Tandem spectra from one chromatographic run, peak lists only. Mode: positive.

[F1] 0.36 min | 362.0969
m/z (Th)	rel_int
97.0268	142
98.9729	111
127.0387	202
128.0209	87
140.0215	92
143.0000	120
145.0489	224
146.0227	143
158.9957	122
161.0245	122
163.0578	132
170.0306	81
170.9943	239
177.0068	122
179.0206	151
182.0319	631
182.9971	121
185.0103	88
189.0058	264
191.0377	999
195.0139	103
200.0443	373
201.0054	279
207.0148	123
213.0055	102
219.0178	429
231.0174	102
237.0280	99
261.0280	581
263.0599	185
272.0643	189
273.0264	103
279.0388	797
280.0416	89
305.0887	98
321.0470	277

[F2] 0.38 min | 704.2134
m/z (Th)	rel_int
145.0489	51
163.0597	162
272.0648	37
281.0715	31
325.1121	56
353.0920	71
362.0959	432
363.0981	40
365.1051	999
366.1093	67

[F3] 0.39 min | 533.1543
m/z (Th)	rel_int
161.0291	41
164.0198	23
170.0309	33
170.9960	20
182.0332	163
191.0375	393
192.0409	23
200.0435	247
209.0495	55
242.0523	40
251.0609	47
254.0543	20
261.0292	108
263.0602	265
272.0654	350
273.0648	22
279.0381	109
281.0704	209
321.0489	120
322.0525	25
323.0791	34
332.0856	44
344.0867	123
353.0922	379
354.0920	27
362.0966	999
363.0623	50
363.0973	63
381.0699	47
405.0728	23

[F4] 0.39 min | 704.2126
m/z (Th)	rel_int
145.0485	49
163.0593	141
272.0650	31
281.0685	22
325.1121	50
353.0920	65
362.0965	406
363.1003	32
365.1049	999
366.1073	68

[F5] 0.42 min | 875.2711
m/z (Th)	rel_int
353.0934	45
362.0963	999
363.1010	87
364.0962	21
533.1536	131
533.6580	53
534.1574	21

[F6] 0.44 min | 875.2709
m/z (Th)	rel_int
281.0695	22
353.0911	39
362.0961	999
363.1001	72
364.0914	21
533.1534	108
533.6523	39

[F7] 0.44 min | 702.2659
m/z (Th)	rel_int
127.0377	37
145.0483	117
163.0592	344
164.0628	25
263.0598	41
272.0636	80
281.0689	62
325.1123	142
343.1243	44
353.0910	136
362.0959	999
363.1006	62
365.1068	88

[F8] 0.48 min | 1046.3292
m/z (Th)	rel_int
163.0588	22
325.1129	28
343.1224	20
362.0964	999
363.1004	76
365.1064	77
533.1529	336
533.6550	146
534.1579	57

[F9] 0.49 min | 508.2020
m/z (Th)	rel_int
94.0780	20
103.0536	56
107.0471	36
120.0798	999
121.0825	218
131.0484	87
149.0625	52
163.0554	29
166.0848	623
167.0892	50
186.0750	29
263.0631	37
264.0660	48
272.0609	24
279.0350	23
365.1060	177
366.1114	38

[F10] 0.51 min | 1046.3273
m/z (Th)	rel_int
163.0577	39
325.1118	51
343.1236	27
360.1484	22
362.0954	999
363.1004	77
364.0949	25
365.1068	144
533.1563	482
533.6553	157
534.1632	50
534.6557	26

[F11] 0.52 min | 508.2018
m/z (Th)	rel_int
85.0284	34
97.0252	35
107.0493	33
111.0438	41
120.0806	999
121.0842	82
121.1118	37
127.0368	49
129.0527	38
129.1055	32
138.0546	42
145.0523	47
149.0611	63
150.0679	36
151.0375	39
163.0562	42
166.0858	758
167.0879	135
171.0011	53
191.0398	32
192.0374	39
194.1216	34
201.0058	31
242.0594	35
243.0659	31
264.0650	60
267.0619	40
272.0606	91
279.0364	75
337.1012	78
349.1128	30
353.1058	48
362.0921	37
365.1027	352
381.0720	30
435.1196	53

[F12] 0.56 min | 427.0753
m/z (Th)	rel_int
102.0288	70
117.9894	44
128.0217	45
136.0738	44
138.0601	60
144.0150	42
152.9848	60
158.9963	54
161.0128	73
171.0027	42
174.0416	64
185.0091	117
186.0768	46
189.0070	212
195.0118	81
201.0141	138
203.0241	116
207.0140	71
213.0059	43
219.0185	69
227.9830	54
237.0289	218
238.0271	44
240.0262	51
261.0285	604
262.0306	54
263.0367	88
268.9010	42
279.0391	999
280.0388	82
297.0469	87
297.1101	41
321.0529	91
332.0824	54
386.2719	43
427.0754	135

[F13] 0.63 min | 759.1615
m/z (Th)	rel_int
127.0421	37
204.0849	37
231.0156	37
237.0327	53
261.0264	433
279.0384	467
280.0507	101
297.0475	88
321.0515	540
321.1243	44
332.0979	36
362.1004	39
393.0647	103
400.0479	42
417.0434	306
418.0434	64
419.0345	47
435.0518	466
435.1285	63
436.0677	99
437.0497	58
441.0935	38
444.0687	50
479.9930	41
483.1000	999
484.1106	89
485.1110	57
486.1010	80
525.5499	37
536.0804	41
543.1185	80
544.1257	47
603.1478	382
604.1494	140

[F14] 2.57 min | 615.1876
m/z (Th)	rel_int
108.0430	25
156.0110	23
254.1890	23
269.0142	26
279.0864	45
301.0701	107
317.0433	21
337.1036	999
338.1125	142
339.1115	29
462.0476	21
467.9676	21
469.0237	26
476.3513	30

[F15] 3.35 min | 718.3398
m/z (Th)	rel_int
84.0792	154
110.0688	186
116.0689	999
119.0807	146
157.0956	237
181.0975	197
183.1492	476
185.0916	193
201.1068	149
201.1271	237
202.1172	266
211.1432	171
216.1328	153
222.1229	157
229.1033	206
230.1053	152
240.1010	146
240.1330	456
258.1562	211
298.1777	351
309.1474	167
313.1540	345
327.1631	198
343.2344	197
353.1445	136
353.2164	349
370.1727	460
371.2279	553
383.2189	142
440.2403	182
441.2046	421
468.2818	465
581.3697	374
650.3812	373
668.4005	273
673.3287	149

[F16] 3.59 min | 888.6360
m/z (Th)	rel_int
102.0609	76
120.0829	87
127.0338	52
129.0991	215
183.1478	283
189.0799	55
191.1140	231
201.0868	89
205.0946	54
211.1474	225
219.1183	141
240.1331	80
270.1396	77
286.1751	999
287.1955	86
324.1393	58
325.1100	69
329.2292	58
385.2398	95
401.2420	57
454.4216	87
477.1829	65
487.9811	63
497.0509	59
504.7724	62
599.2894	54
653.3223	77
696.8777	70
744.7468	66
775.3876	74
811.9934	65
826.7064	68

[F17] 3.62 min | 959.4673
m/z (Th)	rel_int
183.1488	128
184.1496	39
189.1246	64
190.1288	31
211.1439	260
217.0788	40
286.1745	999
287.1828	114
385.2425	68
386.2454	29
729.3483	27
730.3433	52
734.8259	28
759.3361	28
787.8756	32
805.1498	33
815.4458	30
830.1347	34
830.3880	28
858.3944	54
858.6354	37
858.9113	38
859.3983	58
863.9374	28

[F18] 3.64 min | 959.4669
m/z (Th)	rel_int
143.1172	79
171.1158	44
183.1487	341
185.1685	32
187.1047	43
189.1239	49
211.1419	312
213.1529	47
286.1738	999
287.1750	186
288.1785	62
328.1077	38
337.0970	42
385.2410	96
460.5442	33
530.7986	32
687.4074	30
698.8342	35
748.9110	34
783.5902	29
826.3799	38
858.4056	126
858.6456	62
858.9238	42
863.4117	31
888.4234	44
933.5278	39

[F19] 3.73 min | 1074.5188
m/z (Th)	rel_int
125.0658	43
183.1483	154
211.1398	234
233.0695	50
267.0834	41
286.1779	999
287.1808	318
288.1813	75
385.2409	117
386.2495	50
552.7495	45
575.8525	67
629.3281	41
655.9095	41
667.3548	50
687.4036	49
696.5583	51
719.0515	59
763.4059	40
774.6922	45
842.1183	49
845.3789	129
845.7112	45
853.4079	52
862.7064	47
878.7688	42
891.0620	46
896.3972	67
902.7507	55
903.0723	70
903.4105	44
925.0871	41
940.7525	106
970.5819	42
979.1302	171
979.4911	55

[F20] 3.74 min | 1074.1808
m/z (Th)	rel_int
183.1451	294
184.1558	72
189.1213	107
211.1431	93
270.1574	69
286.1746	999
311.1501	58
385.2474	79
387.1764	52
457.8193	55
624.2964	66
632.1329	53
728.4109	51
758.4949	51
775.6509	52
786.8201	50
827.3495	52
828.9113	49
840.7139	61
845.3862	122
846.0599	95
851.2141	52
851.8798	56
855.4438	66
864.9341	61
884.2764	55
896.0793	97
902.7162	74
940.4360	50
946.4666	52
946.7599	59
969.8295	51
973.7857	81
979.1268	58
980.1342	71
1070.1428	58

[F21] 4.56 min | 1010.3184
m/z (Th)	rel_int
110.0668	168
136.0740	161
169.1335	418
183.1473	242
197.1290	441
205.1184	357
211.1426	176
230.1118	191
252.1104	193
280.1684	158
282.1837	250
298.1719	181
315.2014	183
325.1852	999
326.1871	220
365.2065	187
396.2231	356
413.7282	405
426.2329	268
448.2301	157
456.2812	185
470.2790	165
509.3092	290
572.3246	387
572.8323	313
577.3129	291
580.3409	162
615.3574	214
623.3939	214
666.3615	223
729.3995	281
730.4002	159
784.9420	216
793.4989	161
862.4687	272
933.5024	215

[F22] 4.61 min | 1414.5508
m/z (Th)	rel_int
183.1488	999
184.1505	142
185.1654	433
211.1432	449
212.1461	180
213.1595	490
226.1166	339
310.2120	705
311.2175	126
325.1926	89
326.1786	105
337.1011	90
354.1778	464
355.1821	99
395.3010	236
423.2963	213
424.2953	211
425.3015	95
426.2339	112
448.2426	114
453.2479	274
454.2435	91
552.3115	301
572.3362	101
686.8851	92
862.4831	178
863.4700	116
1143.6450	174
1308.4777	97
1308.7275	105
1308.9702	130
1361.0214	151
1361.2540	241
1361.5042	180
1361.7622	156
1414.5504	517

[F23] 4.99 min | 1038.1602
m/z (Th)	rel_int
84.0427	155
101.0696	156
110.0694	137
115.0851	218
169.1327	153
183.1480	663
198.1234	186
211.1429	371
217.1337	162
226.1172	999
226.1530	172
227.1171	136
230.1114	137
245.1232	153
309.1574	131
318.1458	209
323.1689	245
324.2319	138
339.1959	137
340.1636	151
340.1992	145
354.1800	174
367.2319	245
436.2558	307
440.2497	145
453.2502	140
470.2444	152
500.2808	178
511.2898	151
566.3277	142
629.3212	213
677.4012	163
716.3583	163
776.4832	161
829.4390	143
889.5526	147

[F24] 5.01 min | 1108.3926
m/z (Th)	rel_int
110.0681	119
120.0853	139
136.0744	157
138.0546	143
146.0936	178
169.1316	189
183.1485	404
184.1540	181
198.1217	315
211.1418	419
217.1355	128
226.1183	999
245.1276	159
268.1657	125
270.1811	124
282.1811	162
323.1685	281
324.2286	132
325.2343	132
327.1671	147
336.1544	116
340.1615	130
341.1606	115
366.1380	158
409.2763	115
410.2371	130
436.2411	176
438.2373	113
448.2325	139
453.2542	243
511.2856	147
549.3248	145
578.3011	132
666.3494	158
889.5544	153
1059.5934	118

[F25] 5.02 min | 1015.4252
m/z (Th)	rel_int
115.0850	315
136.0722	127
169.0935	116
169.1330	173
183.1489	361
198.1227	282
209.0929	115
211.1432	431
212.1447	170
217.1331	148
226.1165	999
226.1607	159
227.1224	113
233.1283	158
240.0960	113
261.1224	180
282.1823	110
323.1722	249
327.1632	197
340.1589	147
354.1774	202
355.1802	127
408.2543	117
410.2393	201
422.2426	116
425.2419	114
436.2583	264
440.2447	112
453.2422	311
473.2384	155
578.2995	178
624.3746	175
716.3561	207
717.3618	128
729.4043	111
829.4489	117

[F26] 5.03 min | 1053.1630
m/z (Th)	rel_int
101.0701	195
129.1032	201
136.0752	279
138.0536	208
183.1476	760
197.1257	162
198.1261	150
204.0855	194
211.1443	546
217.1367	187
226.1197	999
245.1279	166
268.1674	220
309.1515	145
323.1710	205
324.2255	147
327.1642	185
339.2010	171
340.1571	223
345.1986	135
354.1748	143
367.2317	255
408.2637	153
410.2346	181
436.2550	457
452.2781	153
453.2453	230
480.3169	270
511.2831	161
578.3010	184
598.3010	192
624.3693	266
697.3687	149
716.3750	148
862.4809	143
889.5444	200

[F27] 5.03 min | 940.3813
m/z (Th)	rel_int
110.0693	195
115.0860	161
129.1019	172
136.0745	131
138.0533	180
169.1313	340
183.1471	436
198.1237	393
211.1424	416
217.1331	350
226.1165	999
227.1051	305
233.1262	218
245.1294	192
268.1688	162
309.1496	136
323.1695	290
327.1630	158
339.1994	153
340.1671	193
354.1724	179
365.2091	202
436.2539	142
453.2481	164
465.2081	123
470.2423	125
480.3146	119
507.2181	160
511.2845	238
566.3239	128
578.2966	131
624.3679	322
629.3265	152
697.3701	213
711.4014	120
776.4678	133

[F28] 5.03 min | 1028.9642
m/z (Th)	rel_int
101.0692	195
129.1039	140
136.0744	204
169.1325	135
183.1488	352
198.1219	217
199.1456	125
211.1409	581
212.1387	181
226.1160	999
226.1478	176
227.1186	212
243.1099	118
245.1273	117
261.1150	146
282.1790	143
299.2046	118
305.1626	166
318.1422	144
323.1687	446
324.1738	137
324.2287	201
327.1660	280
340.1764	119
408.1954	125
410.2334	163
422.2386	155
426.2341	125
436.2481	162
440.2583	129
453.2500	213
500.2802	137
568.3330	144
606.3571	141
624.3787	125
699.3414	173

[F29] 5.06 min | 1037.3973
m/z (Th)	rel_int
136.0721	140
169.0953	130
169.1319	153
181.0916	108
183.1485	252
198.1262	165
204.0847	106
211.1433	455
217.1322	155
226.1181	999
227.1141	167
245.1270	93
268.1626	143
282.1813	164
299.2061	97
309.1555	114
323.1711	144
327.1632	126
339.1980	165
340.1608	204
340.1916	187
342.1845	107
410.2396	207
422.2336	134
436.2515	145
453.2491	182
473.2365	190
480.3179	125
511.2906	95
515.7748	93
566.3267	117
572.3184	134
578.3140	157
598.3037	99
624.3771	136
663.4109	94

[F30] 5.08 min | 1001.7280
m/z (Th)	rel_int
101.0694	236
120.0807	129
136.0738	172
169.0967	180
169.1331	128
183.1484	362
197.1286	130
198.1227	323
199.1418	125
211.1432	604
226.1174	999
226.1526	159
227.0979	142
227.1173	196
233.1253	197
268.1614	126
309.1640	153
323.1689	142
327.1634	161
339.2018	168
340.1877	177
354.1783	143
367.2331	120
408.2572	213
410.2391	133
426.2385	152
436.2546	191
453.2464	244
464.2278	128
473.2363	191
511.2897	143
566.3229	140
598.2927	126
716.3623	163
717.3661	157
776.4620	153

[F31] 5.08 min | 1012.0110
m/z (Th)	rel_int
115.0858	168
120.0823	83
136.0735	127
169.0947	129
183.1472	364
184.1495	123
197.1258	85
198.1256	154
209.0914	102
211.1425	431
226.1162	999
226.1546	209
227.1019	114
227.1174	124
233.1303	81
245.1280	195
282.1790	114
318.1491	154
323.1710	149
324.2253	90
339.1996	171
341.1791	128
367.2322	110
422.2462	81
436.2531	225
440.2482	86
453.2437	98
487.2732	89
507.2146	91
511.2755	121
552.3071	90
598.3069	135
640.3670	110
698.3423	110
894.4860	87
946.5291	83

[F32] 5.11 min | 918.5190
m/z (Th)	rel_int
101.0683	117
110.0722	175
115.0856	149
136.0740	135
169.1326	125
183.1487	630
198.1233	140
205.1161	168
211.1434	342
212.1448	181
217.1344	164
226.1182	999
226.1512	131
227.1164	120
233.1297	124
245.1309	147
309.1551	120
323.1705	299
325.1880	119
327.1641	116
340.1617	147
354.1757	250
355.1785	114
396.2255	155
422.2358	115
436.2543	200
444.2370	199
453.2434	124
470.2452	127
507.2212	170
511.2866	150
624.3726	191
625.3712	123
640.3766	213
697.3693	140
753.4425	164

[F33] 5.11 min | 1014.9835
m/z (Th)	rel_int
115.0864	138
169.1327	157
183.1503	334
197.1275	155
198.1231	310
205.1175	106
211.1457	333
226.1185	999
227.1026	86
227.1223	115
233.1285	82
245.1293	157
257.1261	96
268.1643	103
282.1785	84
310.1581	90
323.1685	95
324.2271	79
339.2030	117
340.1646	135
340.2048	84
341.1564	81
354.1766	125
355.1788	100
410.2364	92
436.2562	157
438.2619	82
452.2876	92
453.2426	137
466.2419	95
507.2247	109
511.2974	104
578.2937	87
598.3004	108
624.3674	96
729.4036	90

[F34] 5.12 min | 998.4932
m/z (Th)	rel_int
115.0862	232
171.1105	119
183.1129	146
183.1480	467
199.1138	145
211.1440	385
217.1346	139
226.1173	999
226.1521	125
227.1185	228
228.1319	110
230.1130	120
245.1245	181
268.1670	173
282.1826	118
323.1700	273
324.1741	113
339.2018	179
340.1575	179
354.1757	174
410.2377	173
426.2393	135
436.2525	196
452.2853	114
453.2513	115
459.2345	155
480.3136	124
511.2938	112
577.2954	116
578.2884	173
598.3010	115
624.3703	159
784.4467	166
862.4769	130
917.4509	115
946.5374	126

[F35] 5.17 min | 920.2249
m/z (Th)	rel_int
84.0438	117
101.0696	122
110.0718	119
120.0793	104
129.1002	119
169.1312	140
183.1469	350
197.1268	113
198.1215	244
205.1167	120
211.1415	282
226.1191	999
233.1305	167
245.1250	224
323.1703	223
325.1858	116
339.2036	146
340.1715	106
342.1920	114
354.1756	259
356.1873	109
367.2291	111
388.1653	104
410.2368	113
436.2576	196
453.2484	187
480.3186	125
507.2265	187
511.2892	153
533.3096	146
552.3058	111
578.3051	157
598.3149	120
624.3676	187
640.3849	113
666.3531	103

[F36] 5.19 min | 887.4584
m/z (Th)	rel_int
86.0976	132
115.0848	236
120.0803	108
136.0711	128
169.1303	125
183.1472	428
197.1236	111
198.1206	220
211.1422	421
212.1412	108
217.1328	184
226.1187	999
233.1278	148
240.1337	111
268.1614	133
282.1841	169
295.1760	126
309.1576	202
323.1651	170
327.1635	226
354.1765	272
367.2336	154
379.1745	108
387.2068	125
405.2217	110
410.2496	111
425.2551	109
453.2394	175
465.2118	124
505.3026	123
598.2998	111
663.4182	116
677.4041	117
697.3776	138
719.3900	126
729.4031	113

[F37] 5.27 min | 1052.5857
m/z (Th)	rel_int
183.1477	314
198.1217	295
203.1234	113
211.1443	677
226.1168	999
226.1536	160
227.1160	196
228.1326	111
235.1059	114
245.1275	207
268.1630	196
280.1633	128
282.1841	139
318.1464	158
323.1656	214
327.1656	134
339.2078	123
340.1624	212
354.1745	143
355.1765	123
367.2374	192
408.2581	142
422.2422	130
426.2305	126
436.2548	405
437.2150	151
437.2497	142
453.2413	185
511.2874	177
552.3216	134
566.3235	123
598.3076	178
624.3691	201
889.5110	156
905.4883	160
911.4899	163

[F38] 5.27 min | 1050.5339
m/z (Th)	rel_int
110.0713	313
115.0850	237
129.0992	280
136.0735	209
169.0958	350
183.1488	505
197.1279	201
198.1297	256
207.1089	329
211.1417	795
212.1450	200
226.1213	999
227.1171	240
282.1754	233
323.1719	313
324.2262	331
339.2017	189
344.1904	200
354.1772	322
363.1698	207
408.2567	191
410.2404	518
436.2599	283
437.2122	180
437.2544	231
448.2331	224
453.2487	326
470.2446	182
487.2586	191
511.2838	225
598.3041	180
624.3700	300
697.3681	182
862.4793	224
912.5061	219
946.5386	216

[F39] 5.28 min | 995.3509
m/z (Th)	rel_int
136.0773	219
171.1462	203
183.1490	999
197.1293	305
198.1229	423
200.1396	219
211.1429	725
213.1620	164
226.1189	939
228.1367	189
240.0988	161
257.1221	180
268.1653	171
318.1455	184
323.1681	621
339.1954	175
340.1638	231
354.1777	167
356.1891	163
367.2305	174
379.2321	162
410.2406	264
420.2370	183
436.2574	353
437.2174	186
438.2505	170
453.2475	202
473.2365	311
511.2934	282
566.3234	248
578.2993	198
598.3067	265
624.3710	216
677.3940	183
697.3593	182
917.4471	218

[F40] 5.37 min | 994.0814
m/z (Th)	rel_int
136.0742	120
169.1306	177
183.1480	495
199.1773	135
211.1457	519
217.1367	203
226.1187	999
226.1487	161
227.1180	228
245.1355	135
257.1304	141
268.1652	217
277.1404	157
282.1818	263
286.1364	123
318.1468	144
323.1701	173
324.2268	154
327.1658	196
339.2444	130
340.1696	128
340.1987	220
367.2361	177
410.2399	166
436.2595	233
511.2795	227
572.3132	126
578.2957	208
606.3573	130
624.3689	268
698.4167	120
776.4671	156
777.4512	122
875.4967	129
905.4719	165
939.5066	128

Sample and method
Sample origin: Homo sapiens
Acquired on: maXis
Material: breast milk
Method: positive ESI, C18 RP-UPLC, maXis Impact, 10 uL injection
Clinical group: healthy
Extract: methanol-water (4:1)
